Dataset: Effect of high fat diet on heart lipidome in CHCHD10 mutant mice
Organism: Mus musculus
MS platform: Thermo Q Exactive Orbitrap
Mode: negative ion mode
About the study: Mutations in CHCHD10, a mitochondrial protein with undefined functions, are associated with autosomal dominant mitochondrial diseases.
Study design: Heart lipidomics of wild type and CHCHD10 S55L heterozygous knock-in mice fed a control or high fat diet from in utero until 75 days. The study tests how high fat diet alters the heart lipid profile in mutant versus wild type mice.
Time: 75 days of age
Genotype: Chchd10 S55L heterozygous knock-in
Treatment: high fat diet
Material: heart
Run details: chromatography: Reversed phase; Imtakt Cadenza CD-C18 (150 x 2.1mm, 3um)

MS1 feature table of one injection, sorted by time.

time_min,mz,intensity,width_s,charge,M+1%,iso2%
15.98,212.8936,1.3e5,13,-,-,-
15.98,766.5383,1.3e5,16,-,-,-
15.98,991.6376,1.2e5,13,1,58,-
15.98,999.4936,1.1e5,10,-,-,-
15.98,236.1050,1.1e5,6,-,-,-
16.00,980.5165,3.7e5,17,-,-,-
16.00,692.0000,2.4e5,112,-,-,-
16.00,733.5023,1.4e5,6,1,49,-
16.00,1048.5053,1.4e5,20,1,62,-
16.00,748.5677,1.1e5,8,-,-,-
16.00,1579.0922,8.9e4,10,-,-,-
16.02,935.5344,3.9e5,23,-,-,-
16.04,1055.5370,1.1e5,14,1,78,-
16.04,1482.0911,9.0e4,9,-,-,-
16.06,808.5342,6.5e5,14,1,52,-
16.06,1433.0603,1.6e5,9,1,74,-
16.06,822.5279,6.9e4,10,-,-,-
16.06,212.7680,6.2e4,17,-,-,-
16.06,826.5260,5.7e4,13,-,-,-
16.08,812.5229,3.3e5,16,1,63,-
16.08,981.5219,2.0e5,18,-,-,-
16.08,312.1716,8.3e4,13,-,-,-
16.08,1002.5061,8.1e4,12,-,-,-
16.08,880.5890,8.0e4,10,-,-,-
16.08,1503.0429,6.0e4,10,-,-,-
16.10,894.5469,5.4e5,15,1,53,20
16.10,814.5605,3.6e5,17,-,-,-
16.10,1466.9710,1.6e5,158,-,-,-
16.10,951.2348,8.3e4,7,1,70,-
16.12,1480.0547,1.1e5,7,1,81,-
16.12,1572.1126,1.1e5,9,1,80,-
16.12,271.2276,6.0e4,13,-,-,-
16.14,944.5627,6.2e5,13,-,-,-
16.14,799.5490,5.1e5,12,-,-,-
16.14,859.5337,4.7e5,22,1,79,-
16.14,893.5663,4.2e5,14,-,-,-
16.14,1544.0679,3.1e5,12,1,113,-
16.14,825.5244,1.7e5,12,-,-,-
16.14,801.5491,1.5e5,16,-,-,-
16.14,888.5608,8.1e4,22,-,-,-
16.14,870.5033,6.6e4,14,-,-,-
16.16,945.5655,6.0e5,12,1,38,-
16.16,1222.7493,1.2e5,10,1,47,-
16.16,1012.5500,1.1e5,15,-,-,-
16.16,836.4831,1.1e5,8,-,-,-
16.16,1570.0887,9.9e4,10,1,134,-
16.16,960.5373,8.7e4,12,-,-,-
16.16,1502.0439,7.8e4,12,-,-,-
16.16,1478.0227,7.6e4,8,1,129,-
16.16,1054.5228,7.1e4,12,-,-,-
16.16,695.9945,7.0e4,21,-,-,-
16.16,890.5535,5.8e4,9,-,-,-
16.16,897.5506,5.3e4,13,-,-,-
16.18,977.5374,5.7e5,10,1,49,24
16.18,823.4860,2.5e5,10,1,53,-
16.18,1577.0776,1.1e5,10,-,-,-
16.18,868.4625,1.1e5,8,-,-,-
16.18,869.4686,9.7e4,3,-,-,-
16.18,846.5879,9.0e4,12,1,60,-
16.18,822.4706,8.8e4,10,-,-,-
16.18,928.5448,7.2e4,7,-,-,-
16.18,891.4723,6.8e4,8,-,-,-
16.18,1579.0864,6.0e4,3,-,-,-
16.20,921.5684,3.3e5,13,1,31,-
16.20,874.4823,1.9e5,9,1,63,-
16.20,961.5490,9.6e4,19,1,64,-
16.20,1039.5064,9.3e4,10,-,-,-
16.20,796.4666,9.1e4,10,1,57,-
16.20,1006.5342,7.2e4,9,-,-,-
16.20,695.4620,6.2e4,12,-,-,-
16.21,801.5032,1.4e5,10,1,44,-
16.21,994.5253,1.3e5,9,1,66,-
16.21,1045.5246,1.1e5,14,1,57,-
16.21,953.5361,9.8e4,12,-,-,-
16.21,1510.0258,8.5e4,8,1,96,-
16.21,1003.5220,8.4e4,8,1,63,-
16.21,833.5110,8.1e4,12,-,-,-
16.21,724.4925,7.8e4,7,-,-,-
16.21,947.5689,7.6e4,7,-,-,-
16.21,942.4693,6.5e4,12,-,-,-
16.23,694.4815,3.3e5,10,1,36,-
16.23,887.5570,2.9e5,24,-,-,-
16.23,855.4911,2.1e5,9,1,52,-
16.23,1576.0737,9.9e4,9,-,-,-
16.23,828.4726,7.3e4,6,1,73,-
16.23,900.4707,7.2e4,6,-,-,-
16.23,845.5533,6.6e4,12,-,-,-
16.23,265.1473,5.8e4,15,-,-,-
16.23,890.4610,5.3e4,9,-,-,-
16.25,712.4922,4.3e5,12,1,36,10
16.25,906.4876,1.6e5,8,1,59,-
16.25,1207.7578,1.1e5,10,1,40,-
16.25,837.5844,8.2e4,9,-,-,-
16.25,854.4765,6.8e4,5,-,-,-
16.25,822.5653,6.2e4,10,-,-,-
16.25,564.4967,6.2e4,7,-,-,-
16.27,789.5261,3.3e5,13,-,-,-
16.27,839.5433,2.6e5,12,-,-,-
16.27,690.0042,8.1e4,27,-,-,-
16.29,1473.0780,2.0e5,9,1,78,62
16.29,767.5181,1.2e5,10,1,58,-
16.29,784.5136,1.1e5,14,1,58,-
16.29,547.5063,7.8e4,10,-,-,-
16.29,650.9487,7.4e4,12,-,-,-
16.29,525.4622,6.8e4,7,-,-,-
16.29,732.4969,6.3e4,10,-,-,-
16.29,968.5129,6.0e4,8,-,-,-
16.29,873.5097,5.3e4,6,-,-,-
16.31,818.5169,2.3e5,12,-,-,-
16.31,836.5807,1.9e5,9,-,-,-
16.31,945.5105,1.5e5,10,1,53,-
16.31,951.5271,1.4e5,10,1,48,-
16.31,900.5279,1.3e5,9,1,83,-
16.31,1453.0840,8.8e4,5,1,94,65
16.31,779.5633,6.0e4,7,-,-,-
16.33,832.5430,5.0e5,10,1,53,-
16.33,805.5248,2.4e5,12,1,55,38
16.33,906.6157,1.7e5,9,1,64,-
16.33,675.5197,1.6e5,8,1,53,-
16.33,762.5729,1.2e5,8,1,49,-
16.33,899.5160,1.2e5,8,-,-,-
16.33,1586.1081,1.0e5,5,-,-,-
16.33,849.5348,7.2e4,9,-,-,-
16.33,1444.1111,7.0e4,9,-,-,-
16.33,629.5143,6.1e4,8,-,-,-
16.33,690.5033,6.0e4,12,-,-,-
16.35,1518.1197,3.3e5,8,1,91,41
16.35,1467.1229,2.1e5,7,1,72,39
16.35,1553.1260,2.0e5,8,1,96,56
16.35,747.0300,6.9e4,10,-,-,-
16.35,1579.1425,6.4e4,8,-,-,-
16.35,791.5919,6.1e4,6,-,-,-
16.35,841.5773,5.4e4,8,-,-,-
16.35,879.5288,5.3e4,6,-,-,-
16.35,649.9537,5.3e4,8,-,-,-
16.37,877.5241,4.2e5,10,-,-,-
16.37,831.5273,3.3e5,10,-,-,-
16.37,895.4960,1.8e5,9,1,52,43
16.37,720.4967,1.5e5,14,-,-,-
16.37,1441.0754,1.3e5,10,1,84,-
16.37,559.4724,1.3e5,17,-,-,-
16.37,778.5406,1.1e5,5,-,-,-
16.37,1535.1049,1.1e5,7,1,65,-
16.37,1440.1045,9.5e4,8,-,-,-
16.37,888.6442,8.5e4,9,1,72,-
16.37,794.5327,5.7e4,8,-,-,-
16.39,902.5913,6.0e5,12,1,57,27
16.39,809.5181,3.1e5,10,-,-,-
16.39,892.4885,2.6e5,12,-,-,-
16.39,866.5540,2.4e5,10,-,-,-
16.39,634.8804,1.3e5,13,-,-,-
16.41,834.5931,4.0e5,9,-,-,-
16.41,810.5268,3.7e5,10,1,45,-
16.41,1559.0750,3.2e5,8,1,117,57
16.41,941.4842,1.0e5,5,-,-,-
16.41,840.5734,9.8e4,9,-,-,-
16.41,782.5344,8.5e4,7,-,-,-
16.43,924.4973,4.2e5,9,1,52,-
16.43,747.4956,2.8e5,15,-,-,-
16.43,919.5039,2.7e5,8,1,71,-
16.43,902.5170,2.4e5,9,1,73,-
16.43,932.5029,1.4e5,7,-,-,-
16.43,1485.2034,1.2e5,7,1,140,-
16.43,1566.9648,9.8e4,13,-,-,-
16.43,940.4720,9.6e4,6,-,-,-
16.45,872.4856,2.8e5,8,1,40,-
16.45,918.4797,2.7e5,9,-,-,-
16.45,936.4534,1.4e5,7,-,-,-
16.45,833.8880,1.3e5,7,-,-,-
16.45,979.5490,1.2e5,8,-,-,-
16.45,473.2822,1.2e5,6,-,-,-
16.45,934.4550,1.1e5,8,-,-,-
16.47,1572.1671,4.0e5,6,1,87,51
16.47,208.6347,2.7e5,9,-,-,-
16.47,873.5496,2.7e5,9,1,73,-
16.47,835.5981,2.4e5,9,-,-,-
16.47,979.4515,2.2e5,10,1,54,-
16.47,893.4932,1.2e5,14,-,-,-
16.47,208.8854,1.2e5,7,-,-,-
16.47,835.1651,1.2e5,8,-,-,-
16.47,760.5218,9.9e4,13,-,-,-
16.47,833.9083,9.2e4,8,-,-,-
16.49,744.4974,6.0e5,12,-,-,-
16.49,810.5654,1.4e5,10,-,-,-
16.50,781.6307,5.4e5,10,-,-,-
16.50,850.6214,4.6e5,8,1,48,-
16.50,799.6280,2.6e5,8,1,48,-
16.50,962.5338,1.9e5,8,-,-,-
16.50,772.6078,1.9e5,9,-,-,-
16.52,722.6123,4.2e5,9,1,35,-
16.52,1529.1242,4.2e5,8,1,104,79
16.52,892.5697,4.0e5,7,1,48,-
16.52,694.9937,2.0e5,107,-,-,-
16.52,207.6351,1.4e5,6,-,-,-
16.52,206.7680,1.1e5,5,-,-,-
16.54,1564.1971,4.7e5,7,1,86,49
16.54,880.5969,3.2e5,10,-,-,-
16.54,759.5172,2.3e5,13,-,-,-
16.54,1165.9869,2.2e5,8,-,-,-
16.54,878.5313,2.1e5,8,-,-,-
16.54,956.5178,2.1e5,6,1,79,-
16.54,910.5188,1.8e5,9,-,-,-
16.54,206.8937,1.6e5,7,-,-,-
16.54,825.9370,1.4e5,8,-,-,-
16.56,206.6427,3.5e5,7,-,-,-
16.56,778.5498,3.4e5,12,-,-,-
16.56,1466.9716,2.1e5,7,-,-,-
16.56,849.5475,1.9e5,9,-,-,-
16.58,213.8258,2.0e5,6,-,-,-
16.60,723.4973,2.5e5,7,-,-,-
16.60,671.4646,1.2e5,7,-,-,-
16.62,1366.9726,2.3e5,9,-,-,-
16.64,848.5423,3.3e5,16,-,-,-
16.66,792.5530,4.0e5,9,-,-,-
16.68,863.5544,5.6e5,14,-,-,-
16.68,884.8528,5.1e5,10,1,69,-
16.68,920.5650,4.9e5,17,-,-,-
16.68,969.5098,3.9e5,14,-,-,-
16.68,221.2670,1.9e5,9,-,-,-
16.68,221.5153,1.8e5,14,-,-,-
16.68,221.8917,8.0e4,11,-,-,-
16.70,221.6408,5.3e5,15,-,-,-
16.71,732.4961,3.6e5,10,-,-,-
16.71,886.2249,3.5e5,10,-,-,-
16.71,293.1757,3.4e5,128,-,-,-
16.71,1194.7583,2.2e5,10,-,-,-
16.73,1026.4741,4.7e5,9,-,-,-
16.73,842.5477,4.6e5,11,-,-,-
16.73,821.5358,3.4e5,5,-,-,-
16.73,1015.5085,3.2e5,15,-,-,-
16.73,221.1540,7.1e4,15,-,-,-
16.75,739.5137,2.9e5,6,-,-,-
16.75,869.5691,2.8e5,17,-,-,-
16.75,933.5507,2.3e5,9,-,-,-
16.75,985.4768,2.3e5,9,-,-,-
16.75,473.2817,1.1e5,9,-,-,-
16.77,1225.7746,3.5e5,5,-,-,-
16.77,205.1476,1.2e5,9,-,-,-
16.79,1193.7522,2.9e5,7,-,-,-
16.81,766.5183,4.3e5,11,-,-,-
16.81,231.9310,4.1e5,10,-,-,-
16.81,1596.0974,3.2e5,6,1,93,-
16.83,874.5596,5.2e5,14,-,-,-
16.83,758.5121,3.4e5,10,-,-,-
16.83,726.5090,2.3e5,7,-,-,-
16.83,208.7340,1.1e5,5,-,-,-
16.85,851.5206,2.1e5,8,-,-,-
16.87,877.5802,4.2e5,8,-,-,-
16.87,761.5155,2.0e5,9,-,-,-
16.87,694.9931,1.8e5,19,-,-,-
16.89,900.5750,3.8e5,8,-,-,-
16.89,742.5042,3.1e5,7,-,-,-
16.89,932.5190,2.5e5,11,-,-,-
16.89,815.5433,2.5e5,5,-,-,-
16.89,1585.1251,2.3e5,9,-,-,-
16.89,868.5703,2.1e5,8,-,-,-
16.91,772.5286,4.3e5,9,-,-,-
16.91,297.1524,9.4e4,7,-,-,-
16.92,760.5143,4.8e5,16,-,-,-
16.92,803.1488,4.0e5,10,-,-,-
16.92,1299.7785,1.0e5,10,-,-,-
16.94,720.4975,5.6e5,11,-,-,-
16.94,854.5307,3.1e5,9,-,-,-
16.94,1584.1188,2.6e5,11,-,-,-
16.94,200.8931,2.5e5,10,-,-,-
16.94,659.5132,2.3e5,7,-,-,-
16.94,860.5451,2.2e5,9,-,-,-
16.96,200.7678,1.3e5,10,-,-,-
16.96,1538.0548,9.7e4,6,-,-,-
16.96,233.1539,5.6e4,11,-,-,-
16.98,801.9555,2.5e5,10,-,-,-
17.00,747.5722,4.5e5,15,-,-,-
17.00,215.3898,6.7e4,10,-,-,-
17.02,203.8554,9.3e4,8,-,-,-
17.04,828.4936,5.9e5,10,1,59,-
17.04,879.5580,3.9e5,15,1,52,-
17.04,215.0094,2.7e5,22,-,-,-
17.04,1559.0526,2.2e5,8,-,-,-
17.06,1594.1095,6.5e5,16,1,80,41
17.06,1496.0418,5.5e5,9,1,101,55
17.06,769.5556,4.9e5,16,1,29,-
17.06,690.0045,6.5e4,10,-,-,-
17.08,929.5358,4.7e5,17,-,-,-
17.08,207.1464,2.7e5,10,-,-,-
17.10,912.5351,2.3e5,10,-,-,-
17.10,1537.0528,1.5e5,11,-,-,-
17.10,829.2051,1.2e5,8,-,-,-
17.10,207.3974,1.1e5,10,-,-,-
17.12,825.5488,3.2e5,14,-,-,-
17.12,761.5157,1.5e5,7,-,-,-
17.12,1015.5094,9.3e4,13,-,-,-
17.14,822.5641,1.4e5,9,-,-,-
17.14,740.5468,7.9e4,7,-,-,-
17.15,930.5390,2.2e5,17,-,-,-
17.15,913.5474,1.5e5,7,-,-,-
17.17,873.5502,3.2e5,10,1,52,-
17.17,858.5232,2.1e5,12,1,59,-
17.17,964.5495,1.7e5,9,-,-,-
17.17,958.5310,1.3e5,13,1,39,-
17.17,938.5369,1.0e5,8,-,-,-
17.19,953.5363,4.2e5,13,-,-,-
17.19,892.5694,1.5e5,9,1,48,-
17.19,312.1717,1.0e5,9,-,-,-
17.19,561.4887,8.6e4,6,-,-,-
17.19,695.9945,7.4e4,17,-,-,-
17.21,840.5768,3.4e5,9,1,53,-
17.21,817.5712,2.4e5,7,-,-,-
17.21,1487.0289,1.7e5,7,1,122,-
17.21,894.5465,1.2e5,9,-,-,-
17.21,1087.7390,9.7e4,6,-,-,-
17.21,1266.9828,9.2e4,14,-,-,-
17.21,881.6029,8.9e4,7,-,-,-
17.23,1497.0725,5.2e5,8,1,51,-
17.23,738.4533,3.7e5,6,-,-,-
17.23,688.4926,3.5e5,12,1,44,-
17.23,801.5034,2.5e5,10,-,-,-
17.23,1443.0881,1.9e5,5,1,82,-
17.23,689.5580,1.9e5,10,-,-,-
17.23,808.5501,1.8e5,8,1,69,-
17.23,1500.0046,1.8e5,6,1,90,84
17.23,1576.0479,1.5e5,7,1,77,-
17.23,753.5422,1.2e5,10,-,-,-
17.23,1550.0265,9.0e4,6,1,129,-
17.25,904.5694,5.3e5,14,1,70,20
17.25,708.4974,2.9e5,10,1,51,-
17.25,747.5631,2.8e5,15,-,-,-
17.25,822.4707,2.5e5,7,-,-,-
17.25,823.4856,2.4e5,9,1,61,-
17.25,874.4806,1.7e5,8,1,67,-
17.25,918.5860,1.5e5,9,-,-,-
17.25,925.5923,1.5e5,8,-,-,-
17.25,1544.0850,8.4e4,6,-,-,-
17.27,868.4653,2.4e5,7,1,34,-
17.27,1513.0459,1.8e5,9,1,107,63
17.27,941.5690,1.1e5,10,-,-,-
17.27,936.5368,9.4e4,9,-,-,-
17.29,869.5664,4.6e5,14,-,-,-
17.29,1526.0351,3.8e5,8,1,95,90
17.29,793.5551,2.8e5,14,-,-,-
17.29,696.4967,2.7e5,8,1,43,-
17.29,823.5498,1.8e5,7,-,-,-
17.29,1466.9711,1.6e5,41,-,-,-
17.29,1571.1039,1.4e5,13,-,-,-
17.29,937.5822,1.3e5,6,-,-,-
17.31,744.5638,4.5e5,11,1,63,-
17.31,809.5150,2.6e5,7,-,-,-
17.31,776.5207,2.3e5,17,-,-,-
17.31,904.6083,1.8e5,28,-,-,-
17.31,213.1469,5.4e4,11,-,-,-
17.33,1552.0508,4.3e5,10,-,-,-
17.33,1539.0621,2.0e5,16,1,97,63
17.33,765.0736,1.3e5,10,-,-,-
17.33,1582.1100,1.0e5,11,1,98,-
17.35,842.5488,3.2e5,13,1,67,52
17.35,1557.1018,2.4e5,22,1,79,-
17.35,1491.1074,1.9e5,5,-,-,-
17.35,870.5728,1.9e5,6,1,71,-
17.35,777.5250,1.9e5,8,-,-,-
17.35,900.4983,1.6e5,9,-,-,-
17.35,878.5109,6.7e4,8,-,-,-
17.35,303.2326,5.7e4,15,-,-,-
17.37,561.5227,4.2e5,10,1,41,-
17.37,951.4566,1.4e5,9,-,-,-
17.37,297.2431,5.5e4,16,-,-,-
17.38,1517.1289,4.6e5,9,1,85,56
17.38,1553.0552,4.1e5,10,1,74,51
17.38,827.5195,3.3e5,15,-,-,-
17.38,578.5127,1.5e5,11,-,-,-
17.38,765.0852,1.4e5,9,-,-,-
17.38,979.5526,1.3e5,16,-,-,-
17.38,850.5027,7.8e4,11,-,-,-
17.38,911.5172,6.7e4,9,-,-,-
17.40,799.5505,3.6e5,11,-,-,-
17.40,876.5752,3.1e5,13,1,60,-
17.40,793.6085,2.8e5,11,1,74,-
17.40,848.4847,2.8e5,7,1,67,-
17.40,1576.1216,1.7e5,8,-,-,-
17.40,763.9632,1.3e5,10,-,-,-
17.42,848.5444,5.5e5,11,1,74,-
17.42,894.4806,2.5e5,13,1,67,-
17.42,737.5836,1.8e5,8,-,-,-
17.42,748.5705,1.1e5,10,-,-,-
17.42,205.6537,8.7e4,8,-,-,-
17.42,699.4972,6.1e4,11,-,-,-
17.42,863.5048,5.5e4,10,-,-,-
17.44,865.5914,3.3e5,13,-,-,-
17.44,554.4785,3.2e5,10,1,36,-
17.44,750.5427,2.4e5,7,-,-,-
17.44,734.5133,2.3e5,5,1,55,-
17.44,814.5922,1.5e5,10,1,64,-
17.44,954.0092,1.2e5,13,-,-,-
17.46,800.5374,2.6e5,7,-,-,-
17.46,221.8937,2.0e5,10,-,-,-
17.46,1594.1389,1.8e5,6,-,-,-
17.46,794.5668,1.4e5,13,-,-,-
17.46,770.5350,9.7e4,8,-,-,-
17.48,1234.7851,1.5e5,6,-,-,-
17.48,1017.5245,1.3e5,9,-,-,-
17.48,222.1446,1.0e5,8,-,-,-
17.50,878.5529,5.8e5,9,1,49,-
